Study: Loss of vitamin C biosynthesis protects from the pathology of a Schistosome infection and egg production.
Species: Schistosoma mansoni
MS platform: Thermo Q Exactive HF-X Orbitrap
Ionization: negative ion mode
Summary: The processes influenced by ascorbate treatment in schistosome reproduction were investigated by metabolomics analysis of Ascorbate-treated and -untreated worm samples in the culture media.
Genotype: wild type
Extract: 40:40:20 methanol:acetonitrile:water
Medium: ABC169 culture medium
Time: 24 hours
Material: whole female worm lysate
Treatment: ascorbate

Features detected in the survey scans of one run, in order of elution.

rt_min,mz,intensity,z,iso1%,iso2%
9.30,315.958,1.0e5,-,-,-
9.32,241.012,1.4e5,-,-,-
9.32,958.662,1.1e5,-,-,-
9.32,137.036,9.3e4,-,-,-
9.32,367.010,9.2e4,-,-,-
9.34,259.019,1.0e5,-,-,-
9.34,925.244,9.3e4,-,-,-
9.36,827.268,4.9e5,1,35,-
9.37,225.407,1.4e5,-,-,-
9.37,417.174,9.9e4,-,-,-
9.39,168.989,1.1e6,-,-,-
9.39,319.044,4.3e5,-,-,-
9.39,165.030,9.1e4,-,-,-
9.41,425.081,1.2e6,1,15,12
9.41,103.004,5.5e5,-,-,-
9.41,198.954,1.6e5,-,-,-
9.41,298.932,1.1e5,-,-,-
9.41,343.090,1.1e5,-,-,-
9.41,272.089,1.1e5,-,-,-
9.43,255.159,1.0e5,-,-,-
9.43,260.976,9.4e4,-,-,-
9.45,101.061,2.1e6,-,-,-
9.45,360.142,1.2e5,-,-,-
9.47,368.059,4.3e5,-,-,-
9.47,133.011,2.7e5,-,-,-
9.47,374.157,1.2e5,-,-,-
9.47,447.063,1.2e5,-,-,-
9.47,283.261,1.1e5,-,-,-
9.47,600.225,1.0e5,-,-,-
9.49,165.060,4.1e5,-,-,-
9.49,121.005,1.5e5,-,-,-
9.49,77.040,1.3e5,-,-,-
9.49,167.002,1.2e5,-,-,-
9.49,614.241,1.1e5,-,-,-
9.49,255.310,9.8e4,-,-,-
9.51,71.014,3.3e5,-,-,-
9.51,302.065,2.5e5,-,-,-
9.53,235.992,1.1e6,1,5,22
9.53,989.321,1.5e5,1,49,-
9.53,112.052,9.6e4,-,-,-
9.55,314.966,2.4e6,-,-,-
9.55,313.969,5.5e5,-,-,-
9.55,275.022,3.7e5,-,-,-
9.55,392.943,3.1e5,1,16,-
9.55,315.965,2.2e5,1,28,-
9.55,72.993,1.8e5,-,-,-
9.55,316.962,1.4e5,-,-,-
9.57,255.238,2.6e5,-,-,-
9.59,355.089,1.0e5,-,-,-
9.61,179.056,2.4e6,-,-,-
9.61,165.058,4.2e5,-,-,-
9.61,165.015,2.4e5,-,-,-
9.61,255.230,1.6e5,-,-,-
9.61,363.048,1.3e5,-,-,-
9.61,165.008,9.0e4,-,-,-
9.62,179.014,4.5e5,-,-,-
9.62,165.015,3.0e5,-,-,-
9.62,400.007,1.7e5,-,-,-
9.62,170.997,1.5e5,-,-,-
9.62,311.002,1.4e5,-,-,-
9.62,160.962,1.2e5,-,-,-
9.62,194.997,1.2e5,-,-,-
9.64,535.037,1.0e6,1,15,-
9.64,384.033,3.8e5,-,-,-
9.64,341.026,3.2e5,-,-,-
9.64,210.008,2.2e5,-,-,-
9.64,587.030,2.1e5,1,23,-
9.64,622.081,1.8e5,-,-,-
9.64,237.092,1.3e5,-,-,-
9.64,603.004,1.0e5,-,-,-
9.64,78.960,9.4e4,-,-,-
9.64,349.055,9.4e4,-,-,-
9.64,482.010,9.2e4,-,-,-
9.66,536.113,1.1e6,1,19,8
9.66,519.052,5.8e5,1,14,-
9.66,357.000,3.7e5,-,-,-
9.66,199.001,3.5e5,-,-,-
9.66,300.979,2.2e5,-,-,-
9.66,378.982,2.1e5,-,-,-
9.66,541.034,1.8e5,-,-,-
9.66,440.028,1.5e5,-,-,-
9.66,582.252,1.4e5,-,-,-
9.68,337.000,5.5e5,-,-,-
9.68,414.977,1.8e5,-,-,-
9.68,138.980,1.4e5,-,-,-
9.70,346.126,1.1e5,-,-,-
9.72,211.134,1.0e5,-,-,-
9.74,114.056,2.8e6,-,-,-
9.74,121.031,7.9e5,-,-,-
9.74,179.014,5.1e5,-,-,-
9.74,164.979,3.9e5,-,-,-
9.74,372.141,1.2e5,-,-,-
9.74,165.025,1.1e5,-,-,-
9.74,132.868,1.0e5,-,-,-
9.76,165.023,2.5e5,-,-,-
9.76,210.932,1.0e5,-,-,-
9.78,139.043,2.1e6,-,-,-
9.78,213.035,4.0e5,-,-,-
9.78,208.935,2.7e5,-,-,-
9.78,354.044,1.4e5,-,-,-
9.78,102.064,1.3e5,-,-,-
9.78,141.019,9.8e4,-,-,-
9.80,179.056,2.2e6,-,-,-
9.80,135.030,1.2e6,-,-,-
9.80,275.089,2.2e5,-,-,-
9.80,389.132,9.6e4,-,-,-
9.80,138.040,9.2e4,-,-,-
9.82,207.015,2.2e5,-,-,-
9.82,245.996,1.3e5,-,-,-
9.84,182.997,2.3e6,1,5,4
9.84,152.986,4.8e5,-,-,-
9.85,294.489,9.4e4,-,-,-
9.87,236.992,1.6e5,-,-,-
9.89,174.992,4.9e5,-,-,-
9.89,165.059,3.3e5,-,-,-
9.89,318.095,2.3e5,-,-,-
9.89,200.986,9.2e4,-,-,-
9.89,202.029,9.2e4,-,-,-
9.91,516.973,7.4e5,2,51,-
9.91,203.023,2.1e5,-,-,-
9.91,549.952,1.9e5,-,-,-
9.91,506.203,1.4e5,-,-,-
9.91,141.019,1.1e5,-,-,-
9.91,240.970,1.0e5,-,-,-
9.91,281.464,9.6e4,-,-,-
9.93,527.958,1.4e6,1,25,13
9.93,527.970,1.2e6,1,14,7
9.93,252.491,8.4e5,-,-,-
9.93,294.484,5.8e5,-,-,-
9.93,311.469,5.7e5,2,22,-
9.93,543.945,5.5e5,-,-,-
9.93,609.962,4.0e5,1,28,16
9.93,392.904,3.8e5,1,10,16
9.93,301.475,3.2e5,-,-,-
9.93,625.187,2.3e5,1,31,-
9.93,524.962,1.6e5,-,-,-
9.93,565.955,1.5e5,-,-,-
9.93,546.941,1.3e5,1,43,-
9.93,408.012,1.2e5,-,-,-
9.93,260.862,9.4e4,-,-,-
9.95,134.047,1.5e6,-,-,-
9.95,217.003,1.1e6,-,-,-
9.95,264.474,9.1e5,-,-,-
9.95,375.116,5.1e5,1,15,-
9.95,261.073,4.0e5,1,9,-
9.95,132.982,3.0e5,-,-,-
9.95,625.935,2.9e5,1,24,-
9.95,213.008,2.8e5,-,-,-
9.95,243.062,2.4e5,-,-,-
9.95,565.926,1.6e5,-,-,-
9.95,505.775,1.5e5,-,-,-
9.95,159.015,1.2e5,-,-,-
9.95,90.971,1.1e5,-,-,-
9.95,312.464,1.1e5,-,-,-
9.97,201.026,1.7e6,1,14,-
9.97,291.084,5.0e5,-,-,-
9.97,603.957,3.5e5,1,12,-
9.97,549.940,2.2e5,1,29,-
9.97,535.951,2.0e5,2,47,-
9.97,426.015,1.4e5,1,38,-
9.97,506.198,1.3e5,-,-,-
9.97,647.917,1.1e5,-,-,-
9.97,264.976,1.1e5,-,-,-
9.97,656.209,9.2e4,-,-,-
9.99,114.056,2.7e6,-,-,-
9.99,101.061,2.1e6,-,-,-
9.99,405.071,2.9e5,-,-,-
9.99,242.967,9.8e4,-,-,-
9.99,480.972,9.1e4,-,-,-
9.99,312.468,9.1e4,-,-,-
10.01,338.067,2.5e5,-,-,-
10.01,139.007,1.7e5,-,-,-
10.01,211.001,1.5e5,-,-,-
10.01,620.020,1.2e5,-,-,-
10.03,165.058,3.5e5,-,-,-
10.03,742.069,1.8e5,-,-,-
10.03,255.230,1.7e5,-,-,-
10.05,247.057,2.0e6,1,9,-
10.05,229.047,1.1e6,1,9,-
10.05,304.079,4.6e5,1,16,-
10.05,308.978,3.5e5,-,-,-
10.05,113.036,3.4e5,-,-,-
10.05,667.065,1.2e5,-,-,-
10.05,185.057,9.9e4,-,-,-
10.07,305.069,6.8e5,2,25,-
10.07,307.151,1.2e5,-,-,-
10.07,144.975,1.1e5,-,-,-
10.07,633.127,1.1e5,-,-,-
10.07,737.236,9.7e4,-,-,-
10.07,269.039,9.5e4,-,-,-
10.08,611.145,1.1e6,1,23,11
10.08,179.014,6.4e5,-,-,-
10.08,333.029,1.2e5,-,-,-
10.08,170.833,1.1e5,-,-,-
10.08,346.126,9.3e4,-,-,-
10.10,424.977,1.9e5,-,-,-
10.12,179.056,2.3e6,-,-,-
10.12,361.100,3.0e5,1,15,-
10.12,334.089,1.1e5,-,-,-
10.12,440.951,1.1e5,-,-,-
10.14,236.024,3.6e5,-,-,-
10.14,215.051,1.8e5,-,-,-
10.14,345.094,1.1e5,-,-,-
10.14,232.925,9.6e4,-,-,-
10.16,101.061,2.1e6,-,-,-
10.16,170.057,2.3e5,-,-,-
10.16,554.124,1.7e5,-,-,-
10.16,406.903,1.7e5,1,25,-
10.16,165.040,1.3e5,-,-,-
10.16,318.028,1.2e5,-,-,-
10.18,319.024,4.6e5,-,-,-
10.18,208.935,3.2e5,-,-,-
10.18,210.932,1.3e5,-,-,-
10.18,209.030,1.3e5,-,-,-
10.20,154.062,1.3e6,-,-,-
10.20,313.004,3.6e5,-,-,-
10.20,173.958,1.1e5,-,-,-
10.20,328.925,1.0e5,-,-,-
10.20,312.008,9.7e4,-,-,-
10.20,397.002,9.6e4,-,-,-
10.22,402.011,1.2e6,1,9,-
10.22,165.058,3.7e5,-,-,-
10.22,610.057,1.2e5,-,-,-
10.24,588.075,1.2e6,1,23,5
10.24,336.899,1.1e5,-,-,-
10.24,423.993,1.1e5,-,-,-
10.24,250.948,1.0e5,-,-,-
10.24,255.225,9.2e4,-,-,-
10.26,275.089,1.1e6,1,15,-
10.26,181.010,1.8e5,-,-,-
10.26,100.986,1.7e5,-,-,-
10.26,258.921,1.5e5,-,-,-
10.26,440.133,1.2e5,-,-,-
10.26,137.996,1.1e5,-,-,-
10.28,164.980,3.2e5,-,-,-
10.28,348.105,1.2e5,-,-,-
10.30,210.992,1.3e6,1,6,-
10.30,262.963,5.8e5,-,-,-
10.30,194.906,4.4e5,-,-,-
10.30,206.968,2.6e5,-,-,-
10.30,165.015,1.8e5,-,-,-
10.30,340.940,1.3e5,-,-,-
10.30,243.062,1.2e5,-,-,-
10.30,172.970,9.5e4,-,-,-
10.30,283.261,9.2e4,-,-,-
10.32,174.937,7.7e5,-,-,-
10.32,288.960,5.6e5,-,-,-
10.32,226.942,3.2e5,-,-,-
10.32,288.950,2.3e5,-,-,-
10.32,366.937,2.3e5,-,-,-
10.32,166.975,9.8e4,-,-,-
10.33,114.056,2.4e6,-,-,-
10.33,101.061,2.0e6,-,-,-
10.33,96.977,4.0e5,-,-,-
10.33,270.926,3.6e5,-,-,-
10.33,200.945,2.7e5,-,-,-
10.33,90.995,2.1e5,-,-,-
10.33,210.972,1.4e5,-,-,-
10.33,276.848,1.1e5,-,-,-
10.33,275.018,1.0e5,-,-,-
10.35,98.956,2.8e6,-,-,-
10.35,88.988,7.0e5,-,-,-
10.35,96.942,6.5e5,-,-,-
10.35,254.866,1.4e5,-,-,-
10.35,184.989,1.4e5,-,-,-
10.35,260.874,1.3e5,-,-,-
10.35,121.039,1.3e5,-,-,-
10.37,174.937,2.7e6,-,-,-
10.37,218.944,4.0e5,-,-,-
10.37,199.134,2.0e5,-,-,-
10.37,304.935,1.7e5,-,-,-
10.37,158.009,1.7e5,-,-,-
10.37,217.948,9.1e4,-,-,-
10.39,592.731,1.9e5,-,-,-
10.39,157.006,9.9e4,-,-,-
10.39,194.944,9.3e4,-,-,-
10.41,179.056,2.6e6,-,-,-
10.41,168.981,4.8e5,-,-,-
10.41,308.048,1.8e5,-,-,-
10.41,164.035,1.1e5,-,-,-
10.41,253.217,1.0e5,-,-,-
10.41,124.004,9.6e4,-,-,-
10.43,176.917,1.4e6,-,-,-
10.43,118.942,1.0e6,-,-,-
10.43,259.840,1.6e5,-,-,-
10.43,138.020,1.4e5,-,-,-
10.43,218.886,1.3e5,-,-,-
10.43,217.909,1.2e5,-,-,-
10.43,300.491,1.1e5,-,-,-
10.43,200.986,1.1e5,-,-,-
10.43,141.019,1.1e5,-,-,-
10.43,234.880,1.1e5,-,-,-
10.43,98.974,1.1e5,-,-,-
10.43,330.842,9.9e4,-,-,-
10.45,97.959,1.0e6,-,-,-
10.45,195.927,1.0e6,-,-,-
10.45,79.957,9.6e5,-,-,-
10.45,254.894,3.9e5,-,-,-
10.45,352.833,3.8e5,-,-,-
10.45,178.963,3.5e5,-,-,-
10.45,236.884,2.4e5,-,-,-
10.45,196.885,2.4e5,-,-,-
10.45,225.407,2.4e5,-,-,-
10.45,330.851,1.2e5,-,-,-
10.45,156.939,1.1e5,-,-,-
10.47,232.884,1.4e6,-,-,-
10.47,336.859,8.1e5,-,-,-
10.47,472.782,4.1e5,-,-,-
10.47,218.905,4.1e5,-,-,-
10.47,456.808,3.5e5,-,-,-
10.47,134.916,2.9e5,-,-,-
10.47,314.877,2.3e5,-,-,-
10.47,488.756,1.9e5,-,-,-
10.47,338.855,1.6e5,-,-,-
10.47,198.919,1.5e5,-,-,-
10.47,98.938,1.3e5,-,-,-
10.47,576.758,1.2e5,-,-,-
10.47,434.826,1.1e5,-,-,-
10.49,96.957,8.7e5,-,-,-
10.49,179.014,8.2e5,-,-,-
10.49,194.936,2.6e5,-,-,-
10.49,225.409,2.1e5,-,-,-
10.49,175.937,1.5e5,-,-,-
10.49,158.970,1.3e5,-,-,-
10.49,608.705,1.2e5,-,-,-
10.49,116.934,1.0e5,-,-,-
10.49,145.087,9.9e4,-,-,-
10.51,96.977,2.0e6,-,-,-
10.51,194.931,7.2e5,-,-,-
10.51,96.962,6.2e5,-,-,-
10.51,194.977,5.2e5,-,-,-
10.51,194.935,3.4e5,-,-,-
10.51,72.993,1.3e5,-,-,-
10.51,253.915,1.0e5,-,-,-
10.53,312.894,1.3e5,-,-,-
10.53,176.933,9.0e4,-,-,-
10.55,604.070,1.1e6,1,17,-
10.55,238.892,2.0e5,-,-,-
10.55,276.847,1.6e5,-,-,-
10.55,254.911,1.2e5,-,-,-
10.55,217.948,9.2e4,-,-,-
10.56,138.971,1.5e6,-,-,-
10.56,134.047,1.2e6,-,-,-
10.56,252.915,9.5e5,-,-,-
10.56,270.926,3.6e5,-,-,-
10.56,216.919,1.8e5,-,-,-
10.56,260.874,9.6e4,-,-,-
10.58,101.061,2.2e6,-,-,-
10.58,261.073,7.5e5,1,9,-
10.58,291.084,2.1e5,-,-,-
10.58,202.943,1.3e5,-,-,-
10.58,288.950,1.2e5,-,-,-
10.58,288.960,9.8e4,-,-,-
10.58,304.079,9.3e4,-,-,-
10.60,283.261,1.2e5,-,-,-
10.60,170.997,1.1e5,-,-,-
10.62,247.057,2.6e6,1,8,-
10.62,229.047,8.1e5,1,9,-
10.62,164.979,3.4e5,-,-,-
10.62,113.036,2.5e5,-,-,-
10.62,165.015,2.4e5,-,-,-
10.62,165.023,1.9e5,-,-,-
10.62,132.030,1.7e5,-,-,-
10.62,272.883,1.7e5,-,-,-
10.62,535.081,1.3e5,-,-,-
10.62,121.005,1.0e5,-,-,-
10.64,194.906,7.7e5,-,-,-
10.64,119.036,2.7e5,-,-,-
10.64,336.899,1.2e5,-,-,-
10.64,195.906,1.1e5,-,-,-
10.66,172.958,8.4e5,-,-,-
10.66,208.935,2.5e5,-,-,-
10.66,165.024,2.3e5,-,-,-
10.66,210.932,1.1e5,-,-,-
10.68,165.015,2.2e5,-,-,-
10.68,165.016,1.9e5,-,-,-
10.68,139.007,9.9e4,-,-,-
10.68,232.925,9.5e4,-,-,-
10.68,276.932,9.4e4,-,-,-
10.70,114.056,2.2e6,-,-,-
10.70,154.062,1.2e6,1,7,-
10.70,258.921,1.8e5,-,-,-
10.70,358.089,1.8e5,1,19,-
10.70,198.954,1.2e5,-,-,-
10.70,329.031,1.1e5,-,-,-
10.72,164.981,2.5e5,-,-,-
10.72,297.000,2.2e5,-,-,-
10.72,444.022,1.4e5,-,-,-
10.72,174.947,1.1e5,-,-,-
10.74,94.981,2.4e6,-,-,-
10.74,275.018,2.0e6,1,7,2
10.74,216.981,4.0e5,-,-,-
10.74,157.123,3.5e5,-,-,-
10.74,322.930,1.1e5,-,-,-
10.76,463.999,4.5e5,-,-,-
10.76,244.953,3.9e5,-,-,-
10.76,325.520,1.8e5,-,-,-
10.76,485.981,1.4e5,-,-,-
10.76,226.942,1.1e5,-,-,-
10.76,141.019,9.6e4,-,-,-
